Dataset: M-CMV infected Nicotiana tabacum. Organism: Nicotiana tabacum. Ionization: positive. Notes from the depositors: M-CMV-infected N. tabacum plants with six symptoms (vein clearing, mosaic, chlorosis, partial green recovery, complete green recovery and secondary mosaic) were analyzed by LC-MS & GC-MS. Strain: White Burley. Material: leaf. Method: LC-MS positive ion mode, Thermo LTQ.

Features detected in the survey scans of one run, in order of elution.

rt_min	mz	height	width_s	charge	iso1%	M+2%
0.73	360.2	2.7e4	4	1	18	17
0.73	161.1	2.5e4	4	-	-	-
0.73	302.2	1.2e4	3	-	-	-
0.74	373.3	5.7e4	3	-	-	-
0.74	110.1	2.0e4	2	-	-	-
0.74	372.2	1.4e4	5	-	-	-
0.74	125.0	1.3e4	7	-	-	-
0.75	91.0	2.2e4	27	-	-	-
0.75	111.0	1.6e4	5	-	-	-
0.75	337.1	1.5e4	2	-	-	-
0.75	394.0	1.4e4	3	-	-	-
0.75	234.2	4.7e4	2	-	-	-
0.75	417.0	2.9e4	2	1	23	8
0.75	222.1	2.1e4	5	-	-	-
0.75	532.3	1.2e4	2	1	17	20
0.75	230.3	1.2e4	3	-	-	-
0.76	370.2	3.4e4	2	-	-	-
0.76	235.2	2.4e4	3	-	-	-
0.76	255.1	1.6e4	3	-	-	-
0.77	433.6	2.3e4	4	-	-	-
0.77	308.2	1.7e4	2	-	-	-
0.77	369.5	2.1e4	2	-	-	-
0.77	143.1	2.0e4	26	-	-	-
0.78	244.2	2.1e4	2	-	-	-
0.78	196.1	1.5e4	3	-	-	-
0.79	225.1	3.2e4	3	-	-	-
0.80	224.2	1.5e4	7	-	-	-
0.80	215.2	1.2e4	3	-	-	-
0.81	184.1	4.7e4	3	-	-	-
0.82	194.2	1.3e4	6	-	-	-
0.82	302.1	1.3e4	3	-	-	-
0.82	701.9	2.9e4	2	1	33	13
0.82	396.0	1.5e4	2	-	-	-
0.82	162.4	1.3e4	3	-	-	-
0.82	738.1	1.3e4	2	1	40	-
0.83	676.9	4.3e4	2	1	24	4
0.83	269.2	2.3e4	2	-	-	-
0.83	669.2	1.5e4	2	-	-	-
0.83	365.3	1.1e4	2	1	30	-
0.83	123.1	1.8e4	6	-	-	-
0.84	168.1	5.8e4	4	-	-	-
0.84	246.3	2.8e4	3	-	-	-
0.85	264.3	5.5e4	2	1	22	18
0.85	244.2	4.9e4	2	-	-	-
0.85	306.1	1.3e4	2	-	-	-
0.86	182.1	4.4e4	4	-	-	-
0.86	247.3	3.2e4	2	-	-	-
0.86	254.3	1.4e4	4	-	-	-
0.86	380.1	1.1e4	3	-	-	-
0.86	343.1	1.0e4	4	-	-	-
0.87	190.2	3.8e4	3	-	-	-
0.87	240.1	1.6e4	6	-	-	-
0.88	267.2	5.3e4	2	1	21	-
0.88	206.2	4.6e4	3	-	-	-
0.88	248.0	3.8e4	4	-	-	-
0.88	584.0	3.0e4	5	1	25	11
0.88	293.1	1.4e4	3	1	32	-
0.88	320.0	1.3e4	3	-	-	-
0.88	464.1	1.2e4	2	-	-	-
0.88	249.1	1.1e4	12	-	-	-
0.88	500.0	1.1e4	2	-	-	-
0.88	157.0	3.3e4	4	-	-	-
0.88	203.1	2.6e4	2	-	-	-
0.88	245.3	2.2e4	2	-	-	-
0.88	178.1	1.4e4	2	-	-	-
0.88	219.2	1.4e4	5	-	-	-
0.88	236.2	1.2e4	2	-	-	-
0.89	340.1	5.5e4	4	-	-	-
0.89	166.9	3.9e4	4	-	-	-
0.89	436.8	2.2e4	4	1	23	18
0.90	405.1	1.1e4	5	-	-	-
0.90	369.1	4.2e4	2	1	18	-
0.90	271.1	2.3e4	2	-	-	-
0.90	269.9	1.4e4	2	-	-	-
0.90	368.5	1.2e4	5	-	-	-
0.90	441.1	1.1e4	3	1	28	-
0.91	132.1	2.7e4	2	-	-	-
0.91	413.9	2.2e4	2	1	32	-
0.91	209.0	1.8e4	3	-	-	-
0.91	325.1	1.4e4	5	-	-	-
0.91	259.2	1.2e4	2	-	-	-
0.92	276.2	1.1e4	2	-	-	-
0.92	88.0	2.2e4	6	-	-	-
0.92	217.1	2.0e4	3	-	-	-
0.92	303.4	1.0e4	8	-	-	-
0.93	341.2	1.5e4	4	-	-	-
0.94	284.2	2.4e4	2	-	-	-
0.94	395.3	1.6e4	3	-	-	-
0.94	487.1	4.4e4	1	1	23	-
0.94	218.1	1.2e4	4	-	-	-
0.94	252.0	1.0e4	4	-	-	-
0.95	396.0	3.5e4	2	1	19	6
0.95	234.1	2.0e4	7	-	-	-
0.95	191.0	1.8e4	2	-	-	-
0.95	332.4	1.2e4	2	1	24	-
0.96	515.4	6.0e4	2	1	39	7
0.96	192.1	1.7e4	2	-	-	-
0.97	233.1	1.6e4	2	-	-	-
0.98	782.4	1.9e4	2	1	33	17
0.98	446.1	1.2e4	2	1	41	-
0.98	208.1	1.1e4	6	-	-	-
0.98	300.1	1.0e4	4	-	-	-
0.99	219.2	3.9e4	3	-	-	-
0.99	186.1	3.5e4	9	-	-	-
0.99	174.1	2.3e4	3	-	-	-
0.99	86.0	1.7e4	2	-	-	-
1.00	346.0	1.7e4	2	1	24	-
1.03	238.2	1.5e4	5	-	-	-
1.03	189.2	1.2e4	3	-	-	-
1.03	298.1	1.1e4	2	-	-	-
1.05	87.0	2.2e4	2	-	-	-
1.05	128.1	1.2e4	3	-	-	-
1.06	134.0	2.8e4	2	-	-	-
1.06	430.2	1.0e4	2	-	-	-
1.07	427.0	4.5e4	2	1	24	6
1.07	245.2	1.8e4	2	-	-	-
1.07	297.1	1.7e4	3	-	-	-
1.07	222.0	1.6e4	2	-	-	-
1.07	317.9	1.3e4	2	-	-	-
1.07	303.5	1.1e4	4	-	-	-
1.08	338.1	3.4e4	2	-	-	-
1.08	515.4	2.8e4	2	1	38	24
1.08	408.9	1.4e4	1	1	38	-
1.09	518.1	2.1e4	2	1	38	13
1.10	142.2	4.8e4	2	-	-	-
1.10	284.2	1.7e4	1	-	-	-
1.11	509.9	5.8e4	2	1	45	-
1.11	661.9	5.1e4	1	-	-	-
1.11	107.1	4.2e4	2	-	-	-
1.11	431.0	3.7e4	2	1	20	11
1.11	225.8	2.4e4	2	-	-	-
1.11	451.2	1.8e4	2	-	-	-
1.11	175.1	1.5e4	3	-	-	-
1.11	663.9	1.5e4	2	1	45	-
1.11	515.0	1.0e4	3	-	-	-
1.12	449.1	1.5e4	3	-	-	-
1.12	415.2	1.4e4	3	-	-	-
1.12	358.2	1.0e4	3	-	-	-
1.13	124.0	3.9e4	3	-	-	-
1.13	114.1	3.6e4	2	-	-	-
1.14	215.2	4.6e4	2	1	17	-
1.14	624.2	1.8e4	2	-	-	-
1.14	117.0	1.8e4	11	-	-	-
1.14	220.2	1.6e4	2	-	-	-
1.14	177.1	1.4e4	3	-	-	-
1.14	197.2	1.0e4	7	-	-	-
1.15	229.2	3.4e4	2	1	18	-
1.15	418.1	1.5e4	2	-	-	-
1.15	392.2	1.2e4	2	1	27	-
1.15	344.2	3.1e4	2	-	-	-
1.15	206.2	1.7e4	2	-	-	-
1.15	231.2	1.2e4	2	-	-	-
1.15	316.2	1.1e4	2	-	-	-
1.16	106.1	2.0e4	3	-	-	-
1.17	195.1	5.5e4	2	-	-	-
1.17	363.0	4.9e4	3	-	-	-
1.17	423.2	4.7e4	2	-	-	-
1.17	323.1	3.3e4	2	-	-	-
1.17	591.2	2.2e4	2	1	29	-
1.17	588.9	4.6e4	2	1	53	-
1.17	314.1	3.4e4	3	-	-	-
1.17	315.2	1.6e4	2	-	-	-
1.18	360.2	1.7e4	4	-	-	-
1.20	139.1	1.1e4	2	-	-	-
1.20	209.2	1.6e4	3	-	-	-
1.21	286.5	1.0e4	1	-	-	-
1.22	80.2	1.8e4	5	-	-	-
1.22	137.1	1.5e4	8	-	-	-
1.23	440.7	3.1e4	5	-	-	-
1.23	282.3	1.2e4	3	-	-	-
1.25	110.8	2.1e4	8	-	-	-
1.25	138.1	3.9e4	2	-	-	-
1.25	144.1	3.2e4	2	-	-	-
1.25	314.1	2.3e4	3	-	-	-
1.25	190.1	1.6e4	4	-	-	-
1.26	309.7	1.0e4	2	-	-	-
1.27	172.1	5.5e4	3	-	-	-
1.27	352.3	4.7e4	2	1	18	-
1.27	258.2	2.9e4	2	-	-	-
1.27	170.1	1.9e4	10	-	-	-
1.27	259.0	1.1e4	2	-	-	-
1.27	193.0	4.3e4	5	-	-	-
1.27	215.1	3.0e4	6	-	-	-
1.27	292.2	2.4e4	3	1	28	-
1.27	173.1	1.3e4	4	-	-	-
1.28	316.1	5.7e4	2	1	17	-
1.28	321.3	1.6e4	2	-	-	-
1.28	237.0	1.3e4	4	-	-	-
1.28	522.1	1.3e4	2	1	39	-
1.29	346.3	2.0e4	2	1	25	-
1.29	300.3	1.2e4	2	-	-	-
1.29	344.3	3.5e4	2	1	23	-
1.29	286.2	1.3e4	4	-	-	-
1.29	110.2	1.2e4	3	-	-	-
1.29	192.2	1.1e4	8	-	-	-
1.30	227.1	2.9e4	2	-	-	-
1.31	482.2	2.4e4	2	1	21	-
1.31	360.2	1.5e4	2	-	-	-
1.31	439.1	3.7e4	2	1	40	-
1.31	82.8	1.6e4	4	-	-	-
1.31	245.1	1.4e4	3	-	-	-
1.31	235.1	1.2e4	6	-	-	-
1.32	267.0	3.3e4	2	-	-	-
1.32	266.1	1.6e4	3	-	-	-
1.32	322.0	1.5e4	2	-	-	-
1.32	207.2	1.1e4	4	-	-	-
1.32	107.0	4.1e4	3	-	-	-
1.32	515.4	3.6e4	2	1	35	-
1.32	206.1	2.6e4	3	-	-	-
1.32	234.1	1.9e4	3	-	-	-
1.32	290.1	1.6e4	2	-	-	-
1.33	413.3	2.8e4	2	-	-	-
1.33	221.2	2.4e4	2	-	-	-
1.33	129.2	2.2e4	3	-	-	-
1.33	148.1	2.2e4	4	-	-	-
1.33	288.1	1.9e4	2	-	-	-
1.33	251.3	1.7e4	2	-	-	-
1.33	194.1	1.7e4	14	-	-	-
1.33	259.1	1.7e4	2	-	-	-
1.33	289.2	1.5e4	2	-	-	-
1.33	175.1	1.2e4	4	-	-	-
1.33	294.2	1.2e4	2	-	-	-
1.33	306.2	1.1e4	2	-	-	-
1.33	299.2	1.0e4	2	-	-	-
1.34	241.2	2.7e4	14	-	-	-
1.34	274.1	2.1e4	3	-	-	-
1.34	249.2	1.8e4	3	-	-	-
1.34	177.1	1.1e4	2	-	-	-
1.35	461.2	1.5e4	2	-	-	-
1.35	121.1	2.1e4	2	-	-	-
1.35	312.2	1.9e4	2	-	-	-
1.35	477.1	1.7e4	3	1	34	16
1.35	315.0	1.2e4	3	-	-	-
1.36	318.1	3.8e4	2	-	-	-
1.36	794.1	3.3e4	1	1	63	-
1.36	416.1	3.0e4	2	1	29	-
1.36	378.0	2.8e4	3	1	31	-
1.36	208.2	2.5e4	3	-	-	-
1.36	270.1	1.8e4	3	-	-	-
1.36	317.1	1.3e4	3	-	-	-
1.36	609.4	1.2e4	1	-	-	-
1.36	594.2	1.2e4	2	-	-	-
1.36	359.2	2.8e4	2	-	-	-
1.36	366.3	2.3e4	4	-	-	-
1.36	463.9	1.7e4	1	1	49	-
1.36	319.2	1.7e4	2	-	-	-
1.36	790.1	1.4e4	2	-	-	-
1.36	358.4	1.3e4	2	-	-	-
1.36	303.5	1.3e4	4	-	-	-
1.36	470.3	1.2e4	2	1	43	17
1.36	610.4	1.1e4	2	1	56	-
1.36	336.5	1.1e4	2	-	-	-
1.37	198.0	4.7e4	12	-	-	-
1.37	343.1	3.6e4	2	1	28	-
1.37	357.3	3.0e4	2	-	-	-
1.37	366.4	2.5e4	2	-	-	-
1.37	341.0	2.1e4	2	1	37	-
1.37	466.3	1.1e4	2	1	28	-
1.38	142.2	2.2e4	2	-	-	-
1.38	430.0	1.8e4	2	1	36	-
1.38	238.2	1.2e4	2	-	-	-
1.38	190.1	1.2e4	6	-	-	-
1.38	267.2	4.7e4	2	1	16	-
1.38	177.1	4.5e4	2	-	-	-
1.38	113.0	2.5e4	2	-	-	-
1.38	261.9	2.4e4	1	-	-	-
1.38	542.2	2.1e4	1	1	31	14
1.38	375.3	1.4e4	3	-	-	-
1.38	174.2	1.3e4	11	-	-	-
1.38	345.3	1.1e4	2	-	-	-
1.38	306.2	1.1e4	3	-	-	-
1.39	305.2	1.9e4	8	-	-	-
1.40	441.0	4.7e4	3	1	22	9
1.40	236.1	2.7e4	2	-	-	-
1.40	324.9	2.4e4	2	-	-	-
1.40	248.0	1.4e4	2	-	-	-
1.40	242.3	1.1e4	6	-	-	-
1.41	96.2	5.8e4	3	-	-	-
1.41	193.0	2.4e4	2	-	-	-
1.41	233.2	1.0e4	2	-	-	-
1.41	330.2	5.0e4	1	1	18	-
1.41	261.2	4.8e4	2	-	-	-
1.41	498.9	1.7e4	1	-	-	-
1.41	338.1	1.1e4	4	-	-	-
1.42	136.0	3.9e4	3	-	-	-
1.42	322.2	1.7e4	2	-	-	-
1.42	119.0	1.7e4	4	-	-	-
1.43	116.0	2.6e4	4	-	-	-
1.43	162.1	2.2e4	7	-	-	-
1.43	158.2	2.0e4	3	-	-	-
1.43	200.1	1.7e4	9	-	-	-
1.43	141.1	1.0e4	4	-	-	-
1.44	221.2	2.7e4	2	-	-	-
1.44	192.1	1.8e4	7	-	-	-
1.44	440.4	1.5e4	7	-	-	-
1.44	298.1	1.1e4	2	-	-	-
1.44	296.1	1.1e4	2	-	-	-
1.44	231.1	1.1e4	2	-	-	-
1.44	449.3	1.0e4	2	-	-	-
1.45	260.2	2.1e4	2	-	-	-
1.45	332.2	1.6e4	2	-	-	-
1.45	300.2	1.6e4	6	-	-	-
1.45	344.2	1.5e4	2	-	-	-
1.45	290.3	1.3e4	2	-	-	-
1.45	301.2	1.1e4	3	-	-	-
1.46	291.2	5.5e4	2	1	17	13
1.46	95.7	4.2e4	9	-	-	-
1.46	400.2	3.0e4	1	1	21	-
1.46	225.3	1.5e4	3	-	-	-
1.46	340.1	1.0e4	2	-	-	-
1.46	319.0	5.7e4	2	1	15	-
1.46	204.3	4.6e4	6	-	-	-
1.46	391.2	2.2e4	10	-	-	-
1.47	123.1	5.9e4	2	-	-	-
1.47	410.0	4.5e4	2	1	39	-
1.47	262.2	2.3e4	2	-	-	-
1.47	86.1	1.5e4	2	-	-	-
1.47	154.1	1.4e4	2	-	-	-
1.47	522.1	1.4e4	3	1	22	-
1.47	303.4	1.1e4	5	-	-	-
1.47	322.2	1.1e4	2	-	-	-
1.48	166.1	5.9e4	2	-	-	-
1.48	435.3	1.3e4	3	1	27	-
1.49	212.1	2.1e4	2	-	-	-
1.49	475.5	1.3e4	2	-	-	-
1.49	254.1	1.2e4	2	-	-	-
1.49	304.1	4.3e4	9	-	-	-
1.49	259.2	2.1e4	2	-	-	-
1.49	364.2	1.1e4	2	-	-	-
1.50	314.2	2.1e4	3	-	-	-
1.50	385.2	1.5e4	2	-	-	-
1.50	273.2	1.2e4	3	-	-	-
1.51	431.2	1.7e4	3	1	44	23
1.51	333.2	1.6e4	3	-	-	-
1.51	445.2	1.6e4	2	1	48	-
1.51	501.7	1.3e4	2	-	-	-
1.51	219.1	1.3e4	4	-	-	-
1.51	327.1	1.0e4	3	-	-	-
1.52	413.0	5.3e4	3	1	33	-
1.52	157.1	4.7e4	2	-	-	-
1.52	89.1	4.4e4	2	-	-	-
1.52	590.1	4.2e4	3	-	-	-
1.52	591.0	3.6e4	1	1	24	9
1.52	589.5	1.6e4	2	-	-	-
1.52	457.4	1.5e4	2	1	24	-
1.52	412.2	1.5e4	2	-	-	-
1.52	357.5	1.0e4	2	-	-	-
1.52	586.8	2.5e4	2	1	28	-
1.52	207.2	1.5e4	10	-	-	-
1.52	297.1	1.3e4	4	-	-	-
1.52	366.2	1.2e4	3	-	-	-
1.52	456.3	1.1e4	2	-	-	-
1.52	536.2	1.1e4	5	-	-	-
1.52	321.2	1.0e4	2	-	-	-
1.53	208.1	4.0e4	2	-	-	-
1.53	265.3	3.1e4	3	-	-	-
1.53	262.9	3.0e4	2	-	-	-
1.53	367.2	2.5e4	2	-	-	-
1.53	409.9	2.1e4	2	-	-	-
1.53	475.5	2.0e4	2	1	27	-
1.53	86.1	1.6e4	2	-	-	-
1.53	524.9	1.2e4	3	-	-	-
1.53	368.2	1.1e4	3	-	-	-
1.54	337.2	6.2e4	2	1	19	14
1.54	275.2	3.5e4	2	1	23	-
1.54	387.3	2.9e4	2	1	34	-
1.54	346.2	2.7e4	2	1	37	-
1.54	206.1	2.4e4	2	-	-	-
1.54	384.1	2.0e4	1	-	-	-
1.54	154.2	1.2e4	2	-	-	-
1.55	229.2	2.1e4	2	-	-	-
1.56	451.1	3.3e4	3	1	32	-
1.56	210.1	3.2e4	17	-	-	-
1.56	446.1	3.0e4	3	1	29	-
1.56	306.1	1.8e4	2	-	-	-
1.56	445.3	1.1e4	3	-	-	-
1.56	126.1	5.9e4	2	-	-	-
1.56	314.1	2.6e4	2	-	-	-
1.56	236.1	1.1e4	6	-	-	-
1.56	252.1	1.0e4	3	-	-	-
1.57	180.1	5.3e4	8	-	-	-
1.57	680.2	3.7e4	2	1	27	-
1.57	269.2	1.9e4	2	-	-	-
1.57	300.2	1.3e4	6	-	-	-
1.58	319.2	1.7e4	2	-	-	-
1.58	302.2	1.2e4	3	-	-	-
1.58	301.3	1.1e4	7	-	-	-
1.59	304.1	5.6e4	9	-	-	-
1.59	259.2	1.8e4	2	1	29	-
1.59	441.0	1.5e4	4	1	35	-
1.59	324.1	1.2e4	3	-	-	-
1.59	295.2	1.1e4	3	-	-	-
1.59	123.1	1.1e4	22	-	-	-
1.59	239.1	1.0e4	4	-	-	-
1.60	122.1	4.3e4	2	-	-	-
1.60	348.2	3.5e4	2	-	-	-
1.60	152.1	2.8e4	8	-	-	-
1.60	189.1	2.6e4	2	-	-	-
1.60	294.1	2.3e4	2	-	-	-
1.60	296.0	1.1e4	5	-	-	-
